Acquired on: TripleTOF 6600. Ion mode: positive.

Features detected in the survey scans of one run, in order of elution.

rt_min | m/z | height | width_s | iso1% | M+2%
5.54 | 448.263 | 1.0e4 | 3 | 45 | -
5.56 | 502.273 | 9.9e4 | 4 | 43 | -
5.56 | 347.833 | 1.1e4 | 4 | 53 | -
5.58 | 418.211 | 1.0e5 | 3 | 19 | -
5.61 | 538.261 | 6.7e4 | 3 | 47 | -
5.62 | 517.225 | 9.8e4 | 4 | 43 | -
5.62 | 525.221 | 1.1e4 | 3 | 50 | -
5.66 | 432.224 | 2.4e5 | 4 | 22 | 3
5.66 | 488.206 | 9.9e4 | 4 | 41 | -
5.66 | 499.195 | 2.2e4 | 4 | 49 | -
5.66 | 338.455 | 1.9e4 | 4 | 50 | -
5.66 | 507.178 | 1.5e4 | 4 | 48 | -
5.66 | 975.401 | 1.4e4 | 4 | 47 | 14
5.70 | 421.758 | 3.8e5 | 4 | 34 | -
5.74 | 449.724 | 2.6e5 | 3 | 39 | -
5.76 | 607.329 | 4.9e5 | 4 | 26 | 5
5.76 | 304.169 | 1.5e5 | 4 | 25 | -
5.76 | 323.141 | 7.6e4 | 4 | 28 | -
5.76 | 489.178 | 4.7e4 | 3 | 25 | 8
5.76 | 476.233 | 4.7e4 | 4 | 24 | 6
5.76 | 458.222 | 3.7e4 | 4 | 20 | 4
5.76 | 331.127 | 2.5e4 | 4 | 32 | -
5.76 | 295.162 | 2.3e4 | 4 | 29 | -
5.76 | 629.308 | 2.1e4 | 4 | 28 | -
5.76 | 315.153 | 1.6e4 | 4 | 34 | -
5.76 | 316.147 | 1.6e4 | 4 | 24 | -
5.76 | 279.625 | 1.3e4 | 4 | 28 | -
5.76 | 315.619 | 1.1e4 | 4 | - | -
5.76 | 286.157 | 1.1e4 | 4 | 26 | -
5.79 | 448.218 | 1.7e5 | 4 | 22 | -
5.83 | 433.477 | 1.5e5 | 3 | - | -
5.83 | 482.202 | 1.3e5 | 3 | 25 | 4
5.83 | 433.725 | 7.3e4 | 7 | - | -
5.83 | 577.632 | 5.2e4 | 3 | 83 | -
5.83 | 408.246 | 1.4e4 | 3 | 23 | -
5.85 | 499.618 | 1.8e5 | 4 | 63 | -
5.85 | 318.633 | 1.1e5 | 4 | 32 | -
5.85 | 748.921 | 2.3e4 | 4 | 84 | -
5.85 | 493.613 | 1.3e4 | 4 | 79 | -
5.85 | 636.255 | 1.2e4 | 4 | - | -
5.87 | 336.723 | 4.5e5 | 4 | 29 | -
5.87 | 541.343 | 3.0e5 | 4 | 26 | 4
5.87 | 672.437 | 1.5e5 | 4 | 32 | 7
5.87 | 442.274 | 4.1e4 | 4 | 21 | 4
5.88 | 467.260 | 9.9e5 | 3 | 38 | -
5.88 | 327.717 | 3.7e4 | 4 | 37 | -
5.88 | 324.491 | 3.0e4 | 4 | 51 | -
5.88 | 132.100 | 2.6e4 | 4 | 8 | -
5.88 | 694.417 | 2.4e4 | 4 | 39 | -
5.88 | 933.509 | 2.2e4 | 3 | 47 | 13
5.88 | 478.247 | 2.2e4 | 3 | 54 | -
5.88 | 329.815 | 1.7e4 | 4 | 50 | -
5.88 | 237.466 | 1.6e4 | 4 | 39 | -
5.88 | 347.711 | 1.3e4 | 4 | 40 | -
5.88 | 355.695 | 1.3e4 | 4 | 41 | -
5.88 | 506.268 | 1.3e4 | 3 | 40 | 7
5.88 | 486.232 | 1.1e4 | 3 | 49 | -
5.90 | 433.974 | 4.6e4 | 7 | - | -
5.90 | 434.224 | 2.5e4 | 4 | 27 | -
5.90 | 462.230 | 1.1e4 | 3 | 36 | -
5.91 | 649.779 | 5.9e4 | 4 | 63 | -
5.91 | 446.170 | 1.3e4 | 4 | 58 | -
5.91 | 660.768 | 1.1e4 | 4 | 60 | -
5.92 | 616.634 | 1.6e4 | 4 | 96 | -
5.94 | 572.337 | 7.1e4 | 3 | 27 | 5
5.94 | 502.266 | 5.7e4 | 4 | 24 | 8
5.94 | 441.242 | 1.9e4 | 3 | - | -
5.94 | 305.646 | 1.8e4 | 3 | - | -
5.97 | 391.875 | 2.7e4 | 17 | 61 | -
5.98 | 385.889 | 1.1e4 | 16 | 72 | -
5.99 | 587.310 | 2.6e5 | 16 | 51 | -
5.99 | 660.354 | 2.4e5 | 4 | 29 | 6
5.99 | 330.681 | 1.6e5 | 4 | 28 | -
5.99 | 349.655 | 6.3e4 | 4 | 31 | -
5.99 | 488.269 | 3.5e4 | 4 | 24 | 5
5.99 | 341.670 | 3.3e4 | 4 | 38 | -
5.99 | 342.660 | 1.9e4 | 4 | 28 | -
5.99 | 357.639 | 1.8e4 | 4 | 36 | -
5.99 | 173.091 | 1.7e4 | 4 | 8 | -
5.99 | 306.138 | 1.5e4 | 4 | 30 | -
5.99 | 682.332 | 1.4e4 | 4 | - | -
5.99 | 233.438 | 1.1e4 | 4 | 36 | -
5.99 | 357.136 | 1.1e4 | 4 | - | -
6.01 | 437.566 | 1.0e5 | 3 | 62 | -
6.01 | 440.237 | 4.8e4 | 4 | 59 | -
6.01 | 433.722 | 1.9e4 | 4 | 42 | -
6.01 | 644.332 | 1.9e4 | 12 | 89 | -
6.01 | 576.768 | 1.9e4 | 3 | 57 | -
6.01 | 433.972 | 1.6e4 | 4 | 13 | -
6.01 | 655.843 | 1.5e4 | 3 | 69 | -
6.01 | 524.256 | 1.1e4 | 4 | 53 | -
6.03 | 515.965 | 1.2e5 | 4 | 67 | -
6.03 | 773.441 | 1.3e4 | 3 | 75 | -
6.05 | 510.915 | 5.0e4 | 3 | 83 | -
6.05 | 455.575 | 3.2e4 | 4 | 69 | -
6.05 | 440.902 | 1.0e4 | 7 | - | -
6.10 | 476.770 | 1.2e5 | 4 | 43 | -
6.10 | 688.385 | 6.5e4 | 4 | 32 | 7
6.10 | 795.359 | 5.1e4 | 4 | 76 | -
6.10 | 530.574 | 2.1e4 | 4 | 77 | -
